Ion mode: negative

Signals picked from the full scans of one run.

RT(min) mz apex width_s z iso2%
0.10 503.708 1.8e1 9 - -
0.12 757.506 1.2e1 7 - -
0.14 360.707 3.4e1 6 - -
0.14 504.587 2.8e1 11 - -
0.14 143.891 2.3e1 5 - -
0.14 437.651 1.5e1 6 - -
0.14 544.697 1.3e1 7 - -
0.15 137.002 2.8e1 34 - -
0.17 299.777 3.5e1 10 - -
0.17 538.684 1.9e1 8 - -
0.17 529.688 1.7e1 7 - -
0.17 356.723 1.3e1 7 - -
0.19 344.844 1.9e1 8 - -
0.19 669.580 1.4e1 17 - -
0.19 486.714 1.0e1 4 - -
0.20 450.658 2.5e1 8 - -
0.20 701.528 2.0e1 8 - -
0.20 238.856 1.9e1 5 - -
0.20 174.884 1.4e1 9 - -
0.20 184.884 1.4e1 24 - -
0.22 298.784 3.4e1 9 - -
0.22 359.712 2.7e1 11 - -
0.22 143.895 2.6e1 4 - -
0.22 558.609 1.9e1 8 - -
0.22 314.762 1.3e1 8 - -
0.24 390.797 2.9e1 11 - -
0.24 447.661 2.5e1 12 - -
0.24 144.889 2.4e1 15 - -
0.24 618.632 1.6e1 6 - -
0.26 220.821 1.8e1 8 - -
0.26 192.881 1.4e1 17 - -
0.29 361.703 3.1e1 4 - -
0.29 528.649 2.8e1 8 - -
0.29 480.685 2.5e1 9 - -
0.29 436.665 1.6e1 9 - -
0.29 101.963 1.3e1 9 - -
0.29 684.581 1.2e1 10 - -
0.31 363.699 2.4e1 6 - -
0.31 340.846 1.8e1 5 - -
0.31 297.795 1.1e1 9 - -
0.32 449.654 2.6e1 13 - -
0.32 507.591 2.0e1 9 - -
0.32 394.809 1.9e1 6 - -
0.32 437.667 1.7e1 8 - -
0.32 546.597 1.6e1 6 - -
0.34 450.652 2.6e1 8 - -
0.36 359.705 2.7e1 13 - -
0.36 312.768 2.3e1 10 - -
0.36 505.595 1.9e1 9 - -
0.36 455.650 1.5e1 11 - -
0.36 248.805 1.1e1 8 - -
0.37 358.712 2.9e1 13 - -
0.39 187.879 2.2e1 29 - -
0.39 294.793 1.7e1 10 - -
0.39 418.667 1.7e1 6 - -
0.41 360.711 3.2e1 6 - -
0.41 216.819 1.6e1 23 - -
0.41 146.930 1.4e1 18 - -
0.43 299.779 2.8e1 12 - -
0.43 452.652 2.0e1 6 - -
0.43 504.599 1.7e1 15 - -
0.44 342.839 1.5e1 12 - -
0.44 657.518 1.3e1 11 - -
0.46 392.808 2.5e1 13 - -
0.46 220.818 2.3e1 6 - -
0.46 217.816 1.7e1 5 - -
0.46 511.591 1.5e1 9 - -
0.48 529.687 2.1e1 10 - -
0.48 640.575 1.8e1 7 - -
0.49 296.780 2.5e1 7 - -
0.49 393.816 2.1e1 8 - -
0.49 502.594 1.5e1 13 - -
0.51 429.778 2.0e1 8 - -
0.51 456.674 1.9e1 9 - -
0.51 596.566 1.9e1 10 - -
0.53 247.930 2.8e1 14 - -
0.53 390.801 2.7e1 9 - -
0.53 144.889 2.3e1 13 - -
0.53 166.883 1.7e1 15 - -
0.53 557.620 1.6e1 7 - -
0.54 435.667 1.9e1 7 - -
0.54 606.607 1.9e1 9 - -
0.54 520.602 1.6e1 10 - -
0.54 335.779 9.1e0 10 - -
0.56 217.819 1.6e1 9 - -
0.56 174.889 1.0e1 9 - -
0.58 512.598 2.0e1 8 - -
0.60 440.659 1.7e1 6 - -
0.61 361.704 3.3e1 13 - -
0.61 443.676 1.9e1 7 - -
0.61 142.892 1.7e1 22 - -
0.63 365.715 3.4e1 7 - -
0.63 503.600 1.7e1 11 - -
0.65 585.570 2.0e1 16 - -
0.65 632.584 1.9e1 6 - -
0.65 616.587 1.3e1 6 - -
0.66 401.793 1.9e1 14 - -
1.02 199.893 3.3e1 11 - -
1.02 112.982 2.5e1 22 - -
1.04 210.897 2.4e1 9 - -
1.05 486.981 3.3e1 9 - -
1.05 224.840 2.2e1 6 - -
1.05 236.848 2.0e1 6 - -
1.07 244.850 3.3e1 5 - -
1.11 398.773 2.8e1 8 - -
1.12 144.889 2.5e1 13 - -
1.14 408.775 3.4e1 6 - -
1.14 178.846 1.7e1 7 - -
1.14 476.772 1.3e1 9 - -
1.17 146.892 2.7e1 26 - -
1.17 490.809 2.1e1 8 - -
1.17 137.004 2.0e1 7 - -
1.26 303.775 3.4e1 8 - -
1.28 301.775 3.4e1 5 - -
1.28 137.002 2.7e1 7 - -
1.28 310.774 2.7e1 9 - -
1.29 247.929 3.2e1 13 - -
1.29 845.624 1.7e1 6 - -
1.29 148.895 1.5e1 10 - -
1.33 166.884 1.8e1 8 - -
1.33 823.669 1.6e1 10 - -
1.33 140.895 1.4e1 12 - -
1.34 163.885 2.4e1 14 - -
1.38 303.770 3.2e1 6 - -
1.38 462.781 2.7e1 10 - -
1.38 144.891 2.4e1 5 - -
1.41 307.774 3.2e1 17 - -
1.45 288.056 3.4e1 4 - -
1.45 179.039 3.0e1 5 - -
1.45 310.774 2.7e1 7 - -
1.48 625.977 2.6e1 8 - -
1.48 375.903 1.9e1 8 - -
1.50 488.941 2.2e1 5 - -
1.56 273.911 2.6e1 7 - -
1.56 450.669 2.2e1 11 - -
1.60 271.912 2.4e1 5 - -
1.60 238.855 2.4e1 6 - -
1.62 258.883 3.5e1 5 - -
1.62 144.888 2.4e1 6 - -
1.63 298.783 2.7e1 19 - -
1.63 114.998 2.2e1 6 - -
1.65 474.688 2.3e1 5 - -
1.65 484.723 2.0e1 8 - -
1.65 140.895 1.7e1 12 - -
1.65 217.820 1.0e1 7 - -
1.68 247.927 2.5e1 13 - -
1.68 394.813 1.7e1 7 - -
1.68 389.800 1.4e1 8 - -
1.70 360.710 2.4e1 11 - -
1.72 236.859 1.3e1 13 - -
1.73 390.818 3.3e1 8 - -
1.73 363.707 2.9e1 6 - -
1.73 450.674 2.1e1 14 - -
1.73 359.704 1.9e1 7 - -
1.75 202.887 1.5e1 10 - -
1.77 244.851 2.6e1 7 - -
1.77 145.893 1.9e1 9 - -
1.77 536.678 1.6e1 6 - -
1.79 529.688 1.8e1 10 - -
1.82 187.881 1.7e1 14 - -
1.84 142.892 1.8e1 21 - -
1.87 242.852 2.8e1 10 - -
1.89 247.934 1.7e1 10 - -
1.90 190.881 2.5e1 18 - -
1.90 148.900 1.6e1 8 - -
1.92 312.773 2.0e1 8 - -
1.92 163.882 1.4e1 9 - -
1.94 390.807 2.6e1 9 - -
1.94 396.814 1.8e1 12 - -
1.96 446.668 2.2e1 7 - -
1.96 453.655 2.0e1 11 - -
1.97 651.845 3.1e1 6 - -
1.97 244.851 2.4e1 10 - -
1.97 539.707 1.4e1 7 - -
2.02 310.778 3.0e1 10 - -
2.02 364.716 3.0e1 15 - -
2.02 238.861 1.9e1 5 - -
2.04 137.004 2.7e1 50 - -
2.04 242.855 2.3e1 7 - -
2.04 296.787 2.2e1 4 - -
2.04 312.772 1.8e1 8 - -
2.04 532.714 1.7e1 9 - -
2.04 536.697 1.5e1 7 - -
2.06 299.778 2.9e1 18 - -
2.09 361.703 2.2e1 15 - -
2.09 396.824 1.7e1 6 - -
2.13 216.817 1.4e1 13 - -
2.13 677.547 1.2e1 8 - -
2.14 320.751 1.6e1 9 - -
2.14 187.883 1.1e1 6 - -
2.16 310.768 3.3e1 6 - -
2.16 202.886 1.8e1 10 - -
2.16 506.594 1.3e1 7 - -
2.16 241.853 1.2e1 6 - -
2.18 298.780 2.7e1 14 - -
2.18 234.860 1.3e1 10 - -
2.19 614.845 1.1e1 7 - -
2.21 244.848 2.4e1 9 - -
2.21 449.661 2.1e1 8 - -
2.21 236.854 1.7e1 8 - -
